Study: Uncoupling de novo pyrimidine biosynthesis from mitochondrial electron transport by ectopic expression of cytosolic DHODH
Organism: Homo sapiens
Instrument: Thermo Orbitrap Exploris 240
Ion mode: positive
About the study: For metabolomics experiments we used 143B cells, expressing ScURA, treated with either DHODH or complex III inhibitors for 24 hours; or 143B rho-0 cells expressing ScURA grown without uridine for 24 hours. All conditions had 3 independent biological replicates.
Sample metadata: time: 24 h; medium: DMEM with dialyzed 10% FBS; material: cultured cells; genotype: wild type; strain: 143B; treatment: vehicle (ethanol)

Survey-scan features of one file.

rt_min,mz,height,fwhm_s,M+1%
12.45,212.090,7.0e4,11,-
12.47,897.224,9.2e4,7,-
12.50,777.187,7.0e4,13,-
12.53,354.940,1.3e5,139,-
12.61,212.090,7.5e4,7,-
12.61,394.892,7.2e4,143,-
12.61,841.618,7.0e4,20,-
12.63,552.845,1.1e5,129,-
12.64,212.098,1.7e5,6,-
12.66,411.918,7.6e4,143,-
12.72,239.967,1.6e5,157,-
12.75,841.702,1.3e5,16,-
12.75,813.684,7.2e4,10,-
12.75,854.381,7.1e4,12,-
12.81,353.939,1.3e5,132,-
12.81,222.029,8.2e4,129,-
12.81,214.927,7.5e4,154,-
12.84,566.846,1.5e5,136,-
12.84,286.213,7.5e4,271,-
12.92,212.098,1.7e5,22,19
12.92,352.941,9.8e4,21,-
12.92,588.827,9.4e4,133,-
12.94,390.891,7.8e4,150,-
12.95,412.864,1.0e5,144,-
12.95,212.090,8.1e4,11,-
12.95,176.967,7.4e4,67,-
12.97,178.975,9.7e4,143,-
13.00,550.869,2.3e5,137,-
13.00,213.095,7.7e4,29,-
13.05,777.187,9.9e4,12,-
13.06,390.882,1.1e5,145,-
13.10,397.993,1.0e5,121,-
13.11,374.905,1.6e5,144,-
13.11,842.036,9.9e4,14,-
13.13,255.945,2.6e5,154,-
13.14,212.102,7.6e4,37,-
13.16,528.899,1.0e6,133,-
13.16,280.994,3.1e5,157,-
13.16,315.942,9.6e4,152,-
13.16,296.971,7.5e4,151,-
13.22,273.955,9.2e4,146,-
13.30,259.966,1.2e5,136,-
13.31,777.188,7.2e4,8,-
13.33,104.071,1.2e6,80,-
13.33,841.618,1.0e5,5,121
13.33,376.894,8.2e4,114,-
13.35,726.847,3.1e5,131,-
13.36,550.881,1.1e6,144,-
13.36,392.915,1.7e5,133,-
13.38,193.998,9.9e5,149,-
13.38,212.098,1.6e5,6,-
13.38,552.858,1.1e5,103,-
13.38,393.920,9.3e4,110,-
13.38,352.940,8.9e4,5,-
13.38,212.089,7.2e4,99,-
13.39,704.864,3.2e5,120,-
13.41,257.978,2.9e5,156,-
13.42,880.828,7.2e4,105,-
13.44,212.088,8.3e4,40,-
13.47,176.967,7.1e4,12,-
13.49,414.863,8.2e4,122,-
13.53,572.851,1.4e5,134,-
13.53,340.268,9.1e4,238,-
13.55,158.961,1.5e5,131,-
13.60,213.095,7.4e4,13,-
13.63,123.040,1.7e5,214,-
13.64,842.036,1.2e5,6,-
13.66,227.201,8.6e4,340,-
13.66,842.120,8.3e4,8,-
13.67,236.909,7.6e4,50,-
13.72,285.200,1.0e5,159,-
13.74,574.840,8.5e4,81,-
13.75,139.123,1.5e5,186,-
13.77,396.887,1.9e5,144,-
13.77,299.258,8.2e4,206,-
13.80,398.875,1.1e5,96,-
13.85,412.873,8.0e4,38,-
13.88,235.966,2.3e5,129,-
13.88,75.100,2.0e5,147,-
13.88,102.128,1.1e5,174,-
13.89,277.927,1.0e5,148,-
13.89,388.182,7.1e4,144,-
13.91,748.830,2.2e5,119,-
13.91,594.832,7.8e4,68,-
13.92,284.197,6.2e5,268,-
13.92,339.264,4.0e5,246,-
13.92,115.123,1.3e5,188,-
13.96,302.976,1.2e5,144,-
13.96,212.102,7.0e4,13,-
13.97,418.869,8.5e4,30,-
13.97,842.202,8.0e4,11,-
13.97,896.997,7.3e4,7,-
13.97,213.095,7.1e4,11,-
13.99,242.917,8.7e5,6,-
13.99,572.863,7.0e5,93,4
13.99,842.120,7.1e4,13,-
14.00,770.811,1.7e5,13,-
14.00,792.793,1.2e5,7,-
14.00,420.857,8.9e4,25,-
14.00,777.032,8.7e4,4,-
14.02,594.846,4.9e5,15,-
14.02,202.925,7.4e4,14,-
14.03,418.881,1.1e6,8,-
14.03,616.828,3.9e5,8,-
14.03,340.894,1.2e5,8,-
14.03,814.775,1.1e5,5,-
14.03,836.756,7.0e4,4,-
14.05,440.863,8.1e5,7,-
14.05,462.845,6.9e5,7,-
14.05,638.810,3.0e5,6,-
14.05,660.792,2.3e5,6,-
14.05,362.876,1.0e5,7,-
14.06,484.827,3.1e5,6,-
14.06,546.828,2.3e5,6,-
14.06,682.774,1.9e5,5,-
14.06,630.810,9.9e4,6,-
14.06,322.890,9.7e4,7,-
14.06,164.930,9.6e4,10,-
14.06,766.756,8.2e4,4,-
14.06,506.809,7.8e4,5,-
14.06,652.792,7.8e4,6,-
14.06,384.858,7.8e4,6,-
14.08,286.881,9.6e5,7,-
14.08,348.881,2.7e5,20,-
14.08,72.081,2.0e5,23,-
14.08,568.809,1.6e5,6,-
14.08,590.792,1.4e5,6,-
14.08,736.774,7.7e4,4,-
14.08,524.820,7.0e4,5,-
14.10,326.874,5.9e5,7,-
14.10,392.845,3.6e5,7,-
14.10,454.846,2.4e5,7,-
14.10,538.828,2.3e5,7,-
14.10,516.846,2.0e5,6,-
14.10,600.829,9.3e4,7,-
14.11,622.811,1.3e5,6,-
14.11,706.793,1.3e5,7,-
14.11,790.776,7.0e4,5,-
14.16,806.785,7.2e4,8,-
14.19,316.188,2.7e5,12,-
14.19,261.121,1.2e5,10,-
14.22,283.175,1.1e5,353,-
14.22,162.929,7.2e4,8,-
14.22,335.279,7.1e4,179,-
14.24,226.905,2.7e5,18,-
14.24,68.727,2.4e5,11,-
14.24,166.107,8.7e4,344,-
14.24,256.059,7.6e4,7,-
14.25,494.864,1.9e5,8,-
14.25,202.922,1.4e5,9,-
14.25,582.792,1.2e5,6,-
14.25,268.893,1.2e5,6,-
14.25,282.910,1.1e5,7,-
14.27,234.077,6.4e5,24,-
14.27,158.165,4.3e5,20,-
14.27,212.033,3.7e5,18,-
14.27,128.959,1.8e5,4,-
14.27,432.838,1.7e5,9,-
14.27,215.089,9.7e4,6,-
14.28,292.876,4.8e5,14,-
14.28,370.863,3.9e5,9,-
14.28,644.793,1.5e5,9,-
14.28,155.154,1.2e5,169,-
14.30,332.869,2.8e5,14,-
14.30,432.864,2.0e5,14,-
14.30,79.648,1.9e5,5,-
14.31,578.847,1.6e5,9,-
14.31,305.157,1.3e5,4,-
14.33,72.759,3.6e5,6,-
14.33,297.922,3.3e5,25,-
14.33,70.317,3.2e5,6,-
14.33,398.841,2.7e5,16,-
14.33,684.811,2.2e5,15,-
14.33,95.219,1.4e5,7,-
14.33,666.775,1.1e5,16,-
14.33,226.936,8.8e4,10,-
14.34,274.936,5.8e5,26,-
14.34,675.842,3.7e5,7,-
14.34,68.312,3.5e5,6,-
14.34,85.221,2.8e5,6,-
14.34,84.964,1.6e5,7,-
14.36,61.423,8.7e5,6,-
14.36,340.868,5.0e5,12,-
14.36,730.296,4.0e5,19,-
14.36,128.947,3.6e5,23,-
14.36,70.755,3.0e5,7,-
14.36,805.761,2.4e5,25,-
14.36,234.930,2.1e5,10,-
14.37,274.900,9.3e5,9,-
14.37,360.897,4.1e5,20,-
14.37,168.950,3.9e5,12,-
14.37,261.131,2.6e5,31,-
14.37,398.875,1.9e5,6,-
14.39,582.840,4.1e5,18,-
14.39,748.332,2.5e5,17,-
14.39,209.942,1.9e5,8,-
14.39,294.874,1.4e5,13,-
14.41,212.936,7.5e5,28,-
14.41,638.798,4.5e5,20,-
14.41,876.278,3.6e5,15,-
